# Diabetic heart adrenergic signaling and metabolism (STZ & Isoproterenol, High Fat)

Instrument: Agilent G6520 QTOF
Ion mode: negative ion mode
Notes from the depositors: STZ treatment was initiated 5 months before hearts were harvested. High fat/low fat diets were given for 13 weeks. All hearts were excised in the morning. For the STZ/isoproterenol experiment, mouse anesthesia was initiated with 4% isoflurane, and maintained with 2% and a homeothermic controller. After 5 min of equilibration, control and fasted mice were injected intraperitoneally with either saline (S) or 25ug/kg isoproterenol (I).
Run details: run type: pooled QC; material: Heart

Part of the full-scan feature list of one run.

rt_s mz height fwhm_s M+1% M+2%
300 379.341 8.8e2 30 - -
300 683.569 8.7e2 26 - -
301 228.069 3.1e3 39 - -
301 311.273 1.2e3 36 - -
301 98.001 1.2e3 37 - -
301 221.062 9.8e2 9 - -
301 180.051 8.6e2 19 - -
302 168.998 1.9e3 38 - -
302 900.462 1.8e3 56 - -
302 269.123 1.5e3 22 - -
302 150.032 1.2e3 38 - -
302 995.556 1.2e3 24 - -
302 337.222 9.2e2 20 - -
303 271.215 4.5e3 22 22 -
303 312.210 1.1e3 16 - -
304 267.149 1.7e3 18 - -
304 216.157 1.6e3 17 - -
304 819.507 1.0e3 9 - -
304 917.634 8.3e2 66 - -
305 301.077 1.2e3 27 - -
305 318.048 1.1e3 30 - -
305 264.046 1.0e3 40 - -
305 354.331 9.2e2 34 - -
305 824.534 8.9e2 6 - -
306 994.552 1.3e3 56 - -
306 126.013 9.1e2 29 - -
307 213.952 2.4e3 10 - -
307 501.275 9.9e2 13 - -
307 267.216 9.3e2 15 - -
308 311.209 4.1e3 28 - -
308 898.459 2.5e3 48 61 -
308 269.209 1.8e3 10 - -
308 474.173 1.2e3 62 - -
309 762.554 8.7e2 8 - -
309 810.476 8.2e2 31 - -
310 1088.638 1.3e3 44 - -
310 300.078 1.0e3 33 - -
311 436.147 2.7e3 50 - -
311 113.043 8.8e2 5 - -
312 378.072 2.0e3 14 - -
312 996.552 8.4e2 44 - -
313 832.598 1.9e3 38 - -
313 365.217 1.1e3 26 - -
313 442.116 9.7e2 61 - -
313 646.587 8.9e2 62 - -
314 353.327 3.5e3 36 - -
314 737.507 1.7e3 98 - -
314 97.022 1.5e3 70 - -
314 183.129 1.3e3 24 - -
314 795.496 1.1e3 16 - -
314 777.519 1.0e3 20 - -
315 341.066 2.1e3 22 - -
315 251.185 9.7e2 10 - -
315 739.510 9.1e2 89 - -
315 380.076 8.1e2 26 - -
316 993.548 2.3e3 55 - -
316 241.198 1.3e3 14 - -
316 901.465 1.1e3 50 - -
316 332.255 8.8e2 13 - -
316 228.114 8.7e2 5 - -
317 473.163 2.5e3 55 - -
317 720.444 1.1e3 8 - -
317 833.600 9.3e2 40 57 -
317 381.096 8.7e2 15 - -
318 301.204 1.4e3 26 - -
318 995.552 1.3e3 34 - -
318 806.519 8.9e2 18 - -
318 750.513 8.6e2 47 - -
319 938.601 2.3e3 56 - -
319 761.548 2.1e3 28 51 -
320 309.192 8.3e2 7 - -
321 465.141 1.0e3 11 - -
322 271.091 1.1e3 13 - -
323 169.113 2.1e3 25 - -
323 253.132 2.0e3 23 - -
323 478.064 1.2e3 44 - -
323 149.037 1.2e3 23 - -
323 168.010 1.0e3 6 - -
323 1089.641 8.4e2 50 - -
324 496.142 1.3e3 21 - -
324 738.512 9.3e2 63 - -
324 254.207 8.4e2 17 - -
325 257.219 1.1e3 7 - -
325 301.082 8.7e2 7 - -
325 762.534 8.5e2 6 - -
326 211.991 3.3e3 11 - -
326 646.592 9.1e2 15 - -
326 499.265 9.0e2 24 - -
327 773.503 2.7e3 57 - -
327 180.049 1.2e3 23 - -
327 1131.561 1.0e3 33 - -
327 937.970 9.3e2 25 - -
328 212.056 1.8e3 61 - -
329 961.607 2.8e3 51 - -
329 211.121 2.1e3 20 24 -
329 177.033 1.1e3 22 - -
330 1130.557 1.5e3 40 - -
330 869.529 1.4e3 39 - -
330 573.148 1.1e3 15 - -
330 115.054 1.0e3 26 - -
332 421.111 2.2e3 34 - -
332 341.079 1.3e3 7 - -
332 257.215 9.7e2 7 - -
333 501.225 1.4e3 28 - -
333 1132.650 9.8e2 13 - -
334 315.239 3.1e3 24 - -
334 393.357 1.1e3 44 - -
334 752.432 9.9e2 27 - -
335 436.082 1.9e3 34 - -
335 962.612 1.8e3 59 43 -
335 573.127 1.1e3 6 - -
335 581.208 1.4e3 29 - -
335 287.147 1.0e3 38 - -
335 159.119 1.0e3 12 - -
335 627.475 8.3e2 39 44 -
336 1074.606 2.9e3 37 30 -
336 313.224 2.7e3 29 - -
336 341.068 1.4e3 10 - -
336 243.183 1.3e3 47 - -
337 535.133 4.4e3 31 - -
337 609.166 1.5e3 42 - -
337 241.081 1.1e3 7 - -
337 1110.575 1.0e3 37 53 -
338 173.108 4.1e3 17 - -
338 900.485 1.0e3 28 - -
338 750.502 9.8e2 22 - -
338 349.104 8.8e2 22 - -
338 430.163 8.4e2 15 - -
339 543.120 1.8e3 29 - -
340 1108.577 1.8e3 36 61 -
340 762.547 1.4e3 20 - -
340 271.089 1.3e3 12 - -
341 145.995 1.4e3 11 - -
341 536.137 1.3e3 29 - -
341 938.960 9.5e2 72 - -
341 487.125 9.2e2 13 - -
341 763.536 9.2e2 13 - -
341 1098.617 8.9e2 39 - -
342 327.015 3.6e3 43 - -
342 696.233 1.4e3 24 - -
342 222.077 1.2e3 11 - -
342 407.141 9.5e2 51 - -
343 108.013 2.8e3 40 - -
343 167.099 9.5e2 19 - -
343 115.053 8.3e2 26 - -
343 429.354 8.1e2 17 - -
344 557.115 3.8e3 33 28 -
344 751.431 2.5e3 39 48 -
344 171.003 9.7e2 18 - -
344 269.226 9.1e2 7 - -
344 1159.955 9.1e2 151 - -
345 761.538 2.2e3 37 - -
345 718.215 1.5e3 31 41 -
345 487.120 1.1e3 26 - -
345 212.058 9.2e2 9 - -
345 391.273 8.4e2 25 - -
346 892.551 2.8e3 62 - -
346 805.525 2.0e3 54 - -
346 777.497 1.2e3 19 - -
347 891.564 3.5e3 50 - -
347 719.443 2.9e3 64 - -
347 466.136 2.0e3 34 37 -
347 180.048 1.5e3 42 - -
347 171.127 1.0e3 18 - -
347 168.011 9.7e2 23 - -
347 810.481 9.4e2 59 - -
349 625.236 1.6e3 26 - -
349 834.504 1.2e3 60 - -
349 615.072 8.9e2 29 - -
349 450.152 8.1e2 7 - -
350 340.991 1.4e3 38 - -
350 326.021 1.4e3 42 - -
350 769.521 1.1e3 11 - -
350 429.355 1.0e3 22 - -
350 382.974 9.2e2 33 - -
351 254.063 1.1e3 35 - -
352 289.043 3.0e3 29 18 -
352 222.080 1.6e3 10 - -
352 647.219 1.6e3 33 43 44
352 488.116 1.5e3 38 - -
352 857.334 1.3e3 21 - -
353 277.202 1.8e3 37 - -
353 846.592 1.7e3 65 - -
353 680.593 1.2e3 92 - -
353 763.541 1.2e3 40 - -
353 1048.599 1.1e3 26 - -
353 806.521 1.0e3 25 - -
353 341.089 8.4e2 16 - -
354 804.524 3.7e3 55 - -
354 465.141 1.7e3 52 - -
354 906.553 1.6e3 32 - -
354 720.444 1.5e3 53 - -
354 176.035 1.2e3 80 - -
355 760.467 2.5e3 69 - -
355 188.127 1.5e3 19 - -
355 752.441 1.3e3 12 - -
356 262.116 9.5e2 28 - -
357 761.528 1.8e3 7 66 -
357 185.108 9.1e2 16 - -
357 403.340 8.5e2 25 - -
